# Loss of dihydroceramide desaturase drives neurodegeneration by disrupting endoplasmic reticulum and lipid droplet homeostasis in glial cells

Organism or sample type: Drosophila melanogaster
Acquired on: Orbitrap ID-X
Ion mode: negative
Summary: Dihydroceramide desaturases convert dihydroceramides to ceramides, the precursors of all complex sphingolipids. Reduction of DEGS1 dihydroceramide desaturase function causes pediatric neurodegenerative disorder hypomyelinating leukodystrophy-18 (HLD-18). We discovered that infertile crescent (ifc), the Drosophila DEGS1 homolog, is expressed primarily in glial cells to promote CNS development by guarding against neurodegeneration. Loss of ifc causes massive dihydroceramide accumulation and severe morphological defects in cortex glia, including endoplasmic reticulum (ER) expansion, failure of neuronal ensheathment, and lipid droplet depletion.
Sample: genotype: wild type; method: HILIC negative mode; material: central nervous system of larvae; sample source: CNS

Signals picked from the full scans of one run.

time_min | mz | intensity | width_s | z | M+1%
6.32 | 156.056 | 3.5e3 | 23 | - | -
6.32 | 239.140 | 3.4e3 | 10 | - | -
6.32 | 591.099 | 3.3e3 | 7 | - | -
6.32 | 93.035 | 3.3e3 | 29 | - | -
6.32 | 84.009 | 3.3e3 | 10 | - | -
6.32 | 107.934 | 3.1e3 | 40 | - | -
6.32 | 125.024 | 3.1e3 | 14 | - | -
6.32 | 72.993 | 2.9e3 | 18 | - | -
6.32 | 134.036 | 2.8e3 | 23 | - | -
6.32 | 194.047 | 2.8e3 | 14 | - | -
6.32 | 154.026 | 2.8e3 | 20 | - | -
6.32 | 242.176 | 2.8e3 | 12 | - | -
6.32 | 146.025 | 2.8e3 | 21 | - | -
6.32 | 103.015 | 2.7e3 | 35 | - | -
6.32 | 162.067 | 2.7e3 | 16 | - | -
6.32 | 215.056 | 2.7e3 | 9 | - | -
6.32 | 135.056 | 2.6e3 | 31 | - | -
6.32 | 185.082 | 2.6e3 | 14 | - | -
6.32 | 190.073 | 2.6e3 | 21 | - | -
6.32 | 107.050 | 2.4e3 | 27 | - | -
6.32 | 259.119 | 2.3e3 | 9 | - | -
6.32 | 182.036 | 2.1e3 | 25 | - | -
6.32 | 69.009 | 2.1e3 | 12 | - | -
6.32 | 201.113 | 2.0e3 | 16 | - | -
6.32 | 205.160 | 2.0e3 | 18 | - | -
6.32 | 96.045 | 2.0e3 | 33 | - | -
6.32 | 120.045 | 1.9e3 | 16 | - | -
6.32 | 157.040 | 1.9e3 | 31 | - | -
6.35 | 102.055 | 1.1e4 | 9 | - | -
6.35 | 96.977 | 9.6e3 | 38 | - | -
6.35 | 157.123 | 8.1e3 | 11 | - | -
6.35 | 135.045 | 7.6e3 | 21 | - | -
6.35 | 132.020 | 7.5e3 | 18 | - | -
6.35 | 343.020 | 7.4e3 | 9 | - | -
6.35 | 78.959 | 7.3e3 | 12 | - | -
6.35 | 92.022 | 6.6e3 | 24 | - | -
6.35 | 74.991 | 6.3e3 | 12 | - | -
6.35 | 142.041 | 5.1e3 | 16 | - | -
6.35 | 269.249 | 4.7e3 | 12 | - | -
6.35 | 124.040 | 4.7e3 | 23 | - | -
6.35 | 164.072 | 4.5e3 | 56 | - | -
6.35 | 169.098 | 3.9e3 | 39 | - | -
6.35 | 120.056 | 3.7e3 | 23 | - | -
6.35 | 123.900 | 3.7e3 | 117 | - | -
6.35 | 98.967 | 3.6e3 | 7 | - | -
6.35 | 133.014 | 2.8e3 | 18 | - | -
6.35 | 168.020 | 2.8e3 | 16 | - | -
6.35 | 194.906 | 2.8e3 | 21 | - | -
6.35 | 105.046 | 2.7e3 | 29 | - | -
6.35 | 118.030 | 2.7e3 | 21 | - | -
6.35 | 146.036 | 2.6e3 | 29 | - | -
6.35 | 176.046 | 2.5e3 | 14 | - | -
6.35 | 131.036 | 2.5e3 | 14 | - | -
6.35 | 150.056 | 2.4e3 | 42 | - | -
6.35 | 99.045 | 2.4e3 | 36 | - | -
6.35 | 123.020 | 2.3e3 | 14 | - | -
6.35 | 103.004 | 2.3e3 | 21 | - | -
6.35 | 159.066 | 2.1e3 | 14 | - | -
6.35 | 100.004 | 1.8e3 | 20 | - | -
6.38 | 487.131 | 2.1e4 | 7 | - | -
6.38 | 244.059 | 1.8e4 | 18 | - | -
6.38 | 145.012 | 1.2e4 | 7 | - | -
6.38 | 129.018 | 9.8e3 | 9 | - | -
6.38 | 100.986 | 8.7e3 | 42 | - | -
6.38 | 96.009 | 5.8e3 | 30 | - | -
6.38 | 127.897 | 3.5e3 | 16 | - | -
6.38 | 171.139 | 3.0e3 | 19 | - | -
6.38 | 122.025 | 2.8e3 | 31 | - | -
6.38 | 143.025 | 2.6e3 | 7 | - | -
6.38 | 158.047 | 2.6e3 | 29 | - | -
6.38 | 82.041 | 1.8e3 | 23 | - | -
6.41 | 511.108 | 1.5e4 | 7 | 1 | 19
6.41 | 300.049 | 5.7e3 | 9 | - | -
6.41 | 323.029 | 5.3e3 | 9 | - | -
6.41 | 139.051 | 3.6e3 | 19 | - | -
6.41 | 125.035 | 3.2e3 | 7 | - | -
6.41 | 103.039 | 3.0e3 | 22 | - | -
6.41 | 164.046 | 2.1e3 | 15 | - | -
6.41 | 101.061 | 1.9e3 | 34 | - | -
6.44 | 103.040 | 1.6e4 | 20 | - | -
6.44 | 85.029 | 1.3e4 | 11 | - | -
6.44 | 251.004 | 1.0e4 | 13 | - | -
6.44 | 302.057 | 6.8e3 | 7 | - | -
6.44 | 260.058 | 6.3e3 | 7 | - | -
6.44 | 182.058 | 6.1e3 | 9 | - | -
6.44 | 328.981 | 5.2e3 | 9 | - | -
6.44 | 116.934 | 3.8e3 | 11 | - | -
6.44 | 169.012 | 3.5e3 | 11 | - | -
6.44 | 112.040 | 3.1e3 | 11 | - | -
6.44 | 250.007 | 2.5e3 | 9 | - | -
6.44 | 131.061 | 1.8e3 | 15 | - | -
6.44 | 156.041 | 1.8e3 | 13 | - | -
6.47 | 74.024 | 2.1e4 | 9 | - | -
6.47 | 168.988 | 9.8e3 | 9 | 1 | 19
6.47 | 317.028 | 7.6e3 | 7 | - | -
6.47 | 93.046 | 2.8e3 | 15 | - | -
6.47 | 187.097 | 2.1e3 | 17 | - | -
6.50 | 132.020 | 6.0e3 | 7 | - | -
6.50 | 143.108 | 2.5e3 | 11 | - | -
6.50 | 73.029 | 2.1e3 | 15 | - | -
